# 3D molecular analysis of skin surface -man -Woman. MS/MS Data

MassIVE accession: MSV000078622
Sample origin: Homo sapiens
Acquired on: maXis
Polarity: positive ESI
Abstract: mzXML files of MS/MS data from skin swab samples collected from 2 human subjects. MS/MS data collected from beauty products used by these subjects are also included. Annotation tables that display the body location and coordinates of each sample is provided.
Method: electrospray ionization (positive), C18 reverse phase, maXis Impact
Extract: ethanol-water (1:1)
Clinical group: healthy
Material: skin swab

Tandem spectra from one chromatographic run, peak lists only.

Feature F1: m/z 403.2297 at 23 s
strong (>30%): 403.2284
medium (5-30%): 123.9668 144.8179 147.0780 158.1176 175.0188 177.0547 207.9256 223.1255 240.1581 243.0785 246.1507 258.1400 277.1817 291.1066 291.8575 311.3066 315.0081 386.2171 386.9801 388.1987 401.2148

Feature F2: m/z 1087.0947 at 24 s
strong (>30%): 922.0046 922.9981
medium (5-30%): 166.0914 277.1287 364.2637 369.1419 399.1246 433.7692 437.1249 439.8463 452.8638 565.9567 574.6976 610.6000 647.8181 709.8395 764.9330 789.9955 808.9453 864.4214 918.0431 922.3960

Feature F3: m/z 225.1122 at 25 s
strong (>30%): 120.0810 121.0817 124.0731 125.0972 155.9751 166.0847 180.1240 181.0453 182.1087 186.1107 186.9534 197.0067 203.0103 206.1987 207.1285 209.1954 223.0693 223.1100
medium (5-30%): 143.9569 167.0683 186.9888 207.0484

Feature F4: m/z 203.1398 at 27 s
strong (>30%): 132.0995 167.0727 203.1387
medium (5-30%): 97.9878 130.9679 131.0066 141.1078 143.9307 145.0551 147.0804 153.9584 157.1382 160.0468 165.0313 169.0827 169.1189 172.9948 173.9752 183.0177 201.0697 201.2250 201.2504

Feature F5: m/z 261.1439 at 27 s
strong (>30%): 242.1495 243.1320
medium (5-30%): 113.0203 132.1024 134.1000 154.0918 159.0700 181.0816 185.0724 197.1303 199.1315 207.1373 216.0359 219.9559 225.1188 227.1720 242.9668 244.1398 245.0062 255.1303 259.0042 259.1195

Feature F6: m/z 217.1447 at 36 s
strong (>30%): 129.1023 141.0017 157.0832 183.0986 193.0048 201.0048

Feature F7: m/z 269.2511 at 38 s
strong (>30%): 143.1056 146.0731 146.9934 165.1231 177.0149 181.0492 197.0094 198.9809 207.0024 209.1038 211.1926 223.0063 225.0021 229.2100 231.0154 244.9747 248.0307 249.1321 253.2262 267.1252 267.1602
medium (5-30%): 108.9339

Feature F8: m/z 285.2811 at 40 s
strong (>30%): 82.9563 111.0169 111.0631 130.9997 149.1295 162.1826 171.1411 179.0065 196.1724 196.9146 225.2154 227.1749 239.1229 243.2289 257.2510 259.8407 260.0621 265.2583 266.2576 283.1177 283.1608 283.2606

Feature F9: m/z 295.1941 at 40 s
strong (>30%): 142.1193 160.0630 160.1323 250.0378 281.1955 293.2416
medium (5-30%): 147.1190 148.8112 151.1144 176.0287 187.0459 215.1271 231.9816 233.0498 237.2216 239.2337 240.1982 248.1720 272.9994 278.2032 293.1679 295.1922

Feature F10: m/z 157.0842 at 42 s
strong (>30%): 112.0269 117.9284 120.0255 128.9464 130.0652 137.0220 141.0887 152.9821 157.0834
medium (5-30%): 106.9861 135.0142 135.8388 141.0490 142.0625 155.1139

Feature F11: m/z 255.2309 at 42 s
strong (>30%): 107.0828 125.1018 135.0142 137.1362 157.1182 195.1759 197.0767 197.1801 203.1125 207.0399 210.1327 211.1784 213.1933 231.1277 237.0410 237.2262 238.2191 240.1490 253.1249 255.2318
medium (5-30%): 235.1969 244.7508

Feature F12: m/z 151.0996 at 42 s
strong (>30%): 107.0499 110.0086 117.0891 120.0211 125.0996 132.0681 146.9936

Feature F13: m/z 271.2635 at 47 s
strong (>30%): 130.9998 178.9725 208.1367 211.1091 212.2007 223.1018 229.1019 229.2149 232.8860 233.1169 235.1969 253.1475 255.2227 269.1331 269.2409
medium (5-30%): 195.1286 228.0157 230.9614

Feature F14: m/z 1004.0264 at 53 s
strong (>30%): 420.9578 432.9532 465.3670 726.5175 757.4492 818.2384 899.3854 919.8655 943.9932
medium (5-30%): 498.4306 547.0652 705.3029 779.1895 795.8215 796.1865 819.6395 892.9925 944.9944 945.3370 946.3898

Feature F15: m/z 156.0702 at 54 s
strong (>30%): 110.0670 110.1108 111.0694 112.0249 113.9595 116.0083 139.0540 140.0674 154.0992

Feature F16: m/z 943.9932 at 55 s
strong (>30%): 205.0972 218.0297 320.9207 455.9100 571.7769 578.9232 613.8110 687.3110 787.3384 826.1422 943.9816
medium (5-30%): 90.0105 281.0955 387.0155 463.0515 466.6731 636.8377 759.9764 763.7779 792.1371 836.8164 911.9211

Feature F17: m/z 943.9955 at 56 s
strong (>30%): 527.0587 598.4361 626.8428 633.9385 637.2802 727.4303 821.4131 922.2701 943.9896
medium (5-30%): 265.1679 570.8544 619.8615 624.9807 680.8152 705.8320 709.9146 821.9151 850.0182 852.9277 855.7781 884.0707 921.1221

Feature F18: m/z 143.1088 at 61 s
strong (>30%): 98.9536 100.9536 117.0654 118.9616 125.0617 125.0973 141.0892 143.1084

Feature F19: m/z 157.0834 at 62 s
strong (>30%): 111.0149 111.0463 112.0264 129.1023 139.0824 141.0820 143.1081 157.0807
medium (5-30%): 139.9613

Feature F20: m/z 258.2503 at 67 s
strong (>30%): 103.0275 103.0740 110.9708 117.0890 120.0864 125.0938 132.1017 143.9951 154.9254 159.1453 164.0738 166.9781 184.9992 198.1089 200.1225 203.1861 220.2156 221.1232 222.1158 233.2018 239.1537 256.1198

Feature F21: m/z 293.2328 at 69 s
strong (>30%): 109.0691 110.0670 123.1218 130.9952 152.9648 160.1334 183.1012 222.9561 237.2187 241.7461 252.9606 253.9872 255.2225 273.2232 273.8848 275.2633 277.1189 291.1134
medium (5-30%): 102.0883 257.2455 273.9211 291.0863

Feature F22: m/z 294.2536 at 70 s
strong (>30%): 113.0563 135.0767 142.1194 145.0456 160.1335 161.1326 167.0676 181.1004 231.1156 235.0077 235.9728 238.0471 247.0510 248.1439 255.2306 264.1997 267.1159 275.8912 277.1263 278.1171 278.1901 279.2301

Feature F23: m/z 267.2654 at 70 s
strong (>30%): 120.0822 120.0974 136.9196 141.0490 167.1114 169.0802 184.0990 192.9966 223.0513 223.1137 229.0206 229.2466 249.1419 250.1167

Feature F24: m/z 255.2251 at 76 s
strong (>30%): 105.0149 112.0302 115.1162 135.1128 141.1294 144.1051 163.1473 163.9822 180.9933 195.0953 207.0514 215.2032 219.2099 227.1211 235.1451 236.9461 237.2096 238.1823 241.1030
medium (5-30%): 139.9003 183.8993 237.1728

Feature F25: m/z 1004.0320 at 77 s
strong (>30%): 470.0500 512.0794 855.1027 864.8962 943.9825 944.0230 944.9864 946.9474
medium (5-30%): 363.0533 384.1901 459.8794 523.9197 598.8450 696.0996 742.7653 771.1165 868.8691 911.8313 922.0100 926.4874 943.8755 951.9515

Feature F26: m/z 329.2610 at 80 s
strong (>30%): 121.1006 126.1614 201.1770 255.2321 284.2006 286.2843 304.2990 313.2728 315.8849 327.1955
medium (5-30%): 167.0804 290.9505 293.1749 327.2263

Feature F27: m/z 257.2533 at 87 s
strong (>30%): 103.0740 131.0021 147.0612 181.1646 195.0952 196.1112 196.9091 197.0544 199.1581 211.1205 213.0857 214.0950 215.1954 219.2127 225.1129 237.2279 239.1450
medium (5-30%): 229.8767

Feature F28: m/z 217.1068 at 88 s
strong (>30%): 141.0867 154.1214 175.0531 176.0419 183.0984 203.1323 217.1059
medium (5-30%): 104.8700 139.8907 152.9254 154.9924 158.9696 175.9944 181.0815 199.1693 212.2063 215.0599

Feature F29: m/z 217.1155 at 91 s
strong (>30%): 99.0447 127.0819 131.9743 146.9888 164.0026 187.1223 201.0078 202.1097 215.0737 215.1039 215.1273
medium (5-30%): 173.9621 174.9953 181.0844 199.1245 215.1973

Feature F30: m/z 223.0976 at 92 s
strong (>30%): 141.9581 182.9765 223.0938
medium (5-30%): 112.9864 121.1006 126.0385 130.9930 149.0615 149.0931 157.0184 177.1607 182.9585 183.9505 184.9695 202.1068 209.1990 214.1271 221.0791
weak (<5%): 184.0450 202.2455

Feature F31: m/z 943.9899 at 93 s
strong (>30%): 430.8770 432.7628 497.3827 641.9407 769.2661 807.1071 943.9948
medium (5-30%): 508.9450 645.0001 659.8437 666.8251 737.0862 753.0137 766.9384 778.8842 794.2560 840.9900 928.1538 928.7239
weak (<5%): 343.3510 435.3959 529.0959

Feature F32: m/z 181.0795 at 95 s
strong (>30%): 90.9040 96.1192 125.0573 133.0374 137.0547 141.9567 146.9985 147.0926 159.9695 165.0953 181.0763
medium (5-30%): 132.9639 179.1132

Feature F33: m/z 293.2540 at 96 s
strong (>30%): 102.0903 123.0494 160.1365 237.1113 274.2208
medium (5-30%): 97.1306 120.0843 139.0399 140.0391 141.1222 161.0567 166.0914 183.0957 189.0437 204.9888 226.9500 234.9709 235.0899 258.1464 273.2264

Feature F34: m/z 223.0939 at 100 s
strong (>30%): 207.0531 223.0936
medium (5-30%): 95.0821 112.9570 125.0552 129.1025 130.9954 140.9924 141.9535 157.9727 177.0153 182.9753 186.0269 186.0487 197.0853 200.9769 202.1269 203.0532 204.1010 204.1323 221.0319 221.1177

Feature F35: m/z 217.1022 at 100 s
strong (>30%): 103.0863 115.0330 117.0548 144.0842 174.9981 176.9306 183.1082 197.0071 217.1033
medium (5-30%): 193.9574

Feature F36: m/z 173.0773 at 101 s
strong (>30%): 113.0416 130.0949 132.0202 135.1162 155.0670 173.0772
medium (5-30%): 97.9643 107.0850 125.0953 156.9937 158.1153
weak (<5%): 139.0260

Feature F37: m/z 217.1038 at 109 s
strong (>30%): 125.0974 144.0788 145.0743 155.1089 170.9763 174.9926 183.0966 199.1301 200.1283 201.1037 217.1009
medium (5-30%): 109.0588 113.0626 126.8621 130.9907 137.0640 154.9949 172.1294 195.0119 198.9784 201.1319 215.0484

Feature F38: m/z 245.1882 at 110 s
strong (>30%): 123.1152 125.9403 128.9600 128.9781 129.9519 137.1316 171.1231 183.0972 189.1616 191.9998 193.1570 199.0066 201.1405 206.1275 209.0783 226.1803 227.1991 229.1321 243.0973 243.1873 243.2246 245.1891

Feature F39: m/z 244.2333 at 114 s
strong (>30%): 114.0617 119.0833 122.9541 152.9478 183.1660 189.1672 201.2027 202.1268 202.9539 210.1243 225.1519 228.1662 237.1301 240.0074

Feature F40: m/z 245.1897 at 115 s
strong (>30%): 243.0510 243.0851 243.2310 245.1873
medium (5-30%): 105.0660 134.1071 137.1387 151.0780 154.0426 180.9373 183.9400 188.7760 196.2453 198.0001 199.1275 199.1808 204.9293 223.1318 227.1183 229.1052 229.2016 231.1250

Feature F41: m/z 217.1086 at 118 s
strong (>30%): 139.0353 144.0796 147.0588 161.0391 167.0753 174.9979 175.1190 179.1052 183.0974 184.1017 191.0412 198.0475 198.1399 199.0936 201.1121
medium (5-30%): 179.1745 196.2395

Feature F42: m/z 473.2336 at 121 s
strong (>30%): 196.0555 219.0154 247.9152 268.0405 372.2230 410.9607 415.4107 429.2344 431.0878 439.9802 442.9659 451.8906 471.0732 473.2355

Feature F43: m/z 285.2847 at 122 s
strong (>30%): 113.0901 116.0705 121.0788 166.9570 167.1397 179.0093 181.1620 194.0930 213.0742 219.2039 223.0993 225.1129 228.2292 233.0561 237.2249 239.0594 243.2317 247.2439 264.0994 267.1452 269.1364 283.1581

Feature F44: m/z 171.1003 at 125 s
strong (>30%): 141.0554 142.0718 169.0503 171.1003
medium (5-30%): 111.0087 125.0640 128.9485 142.0530 142.9035 151.0363 153.0880 153.9116

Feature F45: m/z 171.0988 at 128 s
strong (>30%): 109.0961 110.9750 112.0069 125.0972 130.0039 137.1032 171.0961

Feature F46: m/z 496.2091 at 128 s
strong (>30%): 185.0815 281.1042
medium (5-30%): 110.0377 115.0371 125.0594 133.0487 137.0608 154.0645 171.0551 172.0562 174.0669 186.0836 223.0897 226.1351 227.0974 227.1268 248.0622 285.8972 317.1353 347.1374 380.1822 402.9866

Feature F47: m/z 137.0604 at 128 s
strong (>30%): 104.0279 105.0290 120.0777 121.0962 122.0288 128.9666

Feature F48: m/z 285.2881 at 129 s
strong (>30%): 107.9661 116.0684 125.0550 212.1367 223.0917 228.2050 239.1476 243.9326 244.2311 251.0491 254.1014 257.2558 258.2584 265.2503 266.0694 267.0512 267.8286 268.1283 274.0594 283.0810 283.1178 283.1526

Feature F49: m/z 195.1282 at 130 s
strong (>30%): 95.9788 110.0378 118.8357 124.0244 133.0442 138.0700 148.9880 151.0361 151.9499 153.9831 159.1177 160.9153 170.1324 174.0749 175.0031 177.0098
medium (5-30%): 114.0849

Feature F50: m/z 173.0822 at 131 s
strong (>30%): 114.0573 171.0995
medium (5-30%): 109.0795 113.0922 154.9701

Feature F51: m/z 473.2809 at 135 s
strong (>30%): 141.0962 156.0746 173.0916 221.0996 239.2830 243.1095 253.0871 274.9067 275.9736 281.1354 306.0930 317.6700 337.0845 343.1697 373.1255 392.1693 393.3604 409.1991 410.9805 413.1136 431.0502 467.5331

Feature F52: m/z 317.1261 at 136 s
strong (>30%): 102.0883 150.0642 152.0457 165.0695 167.0418 169.0982 181.0869 182.0533 203.1011 207.1028 209.0807 219.1095 223.0987 227.0894 227.1959 234.0870 251.0932 253.1188 279.1201 281.1187 299.2444 315.2241

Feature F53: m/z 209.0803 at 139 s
strong (>30%): 95.0858 107.0436 115.0392 135.0188 149.0590 153.1002 162.1167 166.1093 168.9791 169.1253 188.1066 194.0540 209.0766
medium (5-30%): 151.1805 170.9641

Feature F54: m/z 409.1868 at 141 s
strong (>30%): 409.1858
medium (5-30%): 135.0074 145.0193 188.8716 211.1033 233.1625 242.0683 274.7949 276.1459 299.1276 319.1051 324.2201 338.2003 347.1119 348.9684 388.2854 393.1951 397.6553 401.1634 403.1990 403.8866 407.1931

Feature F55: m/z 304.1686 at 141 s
strong (>30%): 132.0819 139.0354 142.9178 159.0938 182.2029 188.0738 205.1006 213.0830 230.1485 259.0620 279.0606 284.0599 286.2477 287.0463 287.1508 288.1399 289.1136 289.2389 302.1955 304.1710
medium (5-30%): 252.1353 262.1496

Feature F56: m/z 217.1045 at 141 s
strong (>30%): 116.0663 120.0844 125.0930 128.9849 129.0640 170.9799 183.0986 196.0277 197.1104 198.0055 199.1400 207.1346 215.0894 215.1244 215.2032 217.1040

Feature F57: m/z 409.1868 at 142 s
strong (>30%): 409.1837
medium (5-30%): 124.0423 129.1025 147.1772 198.0896 212.0413 223.1109 236.0066 241.1434 263.1560 323.2282 341.6570 346.1560 349.0763 359.1769 390.3707 392.2328 403.2137 406.1938 406.8760 407.1186 407.2253

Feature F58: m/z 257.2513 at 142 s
strong (>30%): 103.0519 117.0677 135.1161 151.0315 151.0755 157.1258 182.0794 185.0428 215.1962 219.1481 225.1101 236.9308 237.0963 237.2212 238.2100 239.2002 241.1711 245.0781 247.2232 255.0829 255.1200 257.2486

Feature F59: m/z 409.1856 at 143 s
strong (>30%): 409.1849
medium (5-30%): 117.0311 159.0978 203.0673 225.1101 226.2492 238.1363 239.1507 246.9761 250.1263 265.0448 276.0005 286.0054 294.9533 316.0798 341.2304 355.1562 371.8662 391.2284 396.1923 397.2110 398.2271

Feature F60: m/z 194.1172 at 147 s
strong (>30%): 107.0396 120.0782 125.9626 136.9662 148.9887 151.9647 171.0215 174.9900 177.0019 177.0893 178.0281 179.0786 192.1018 192.1680
medium (5-30%): 115.9227 121.0941 168.2169

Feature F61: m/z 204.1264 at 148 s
strong (>30%): 89.8690 115.9570 162.1295 169.0813 170.0858
medium (5-30%): 125.0551 149.0883 167.0651 187.1007 202.0871

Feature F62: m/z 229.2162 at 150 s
strong (>30%): 102.8721 105.0332 142.9463 144.0048 145.1007 149.1223 151.0387 154.1116 157.9850 158.9571 163.9388 171.1464 183.0951 186.1543 191.1705 195.0980 209.1558 227.0220 227.0885 227.1390
medium (5-30%): 126.9607

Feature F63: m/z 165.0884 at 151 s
strong (>30%): 109.0649 121.9695 144.9736 151.0949 163.1320 165.0900
medium (5-30%): 141.9699 149.9668
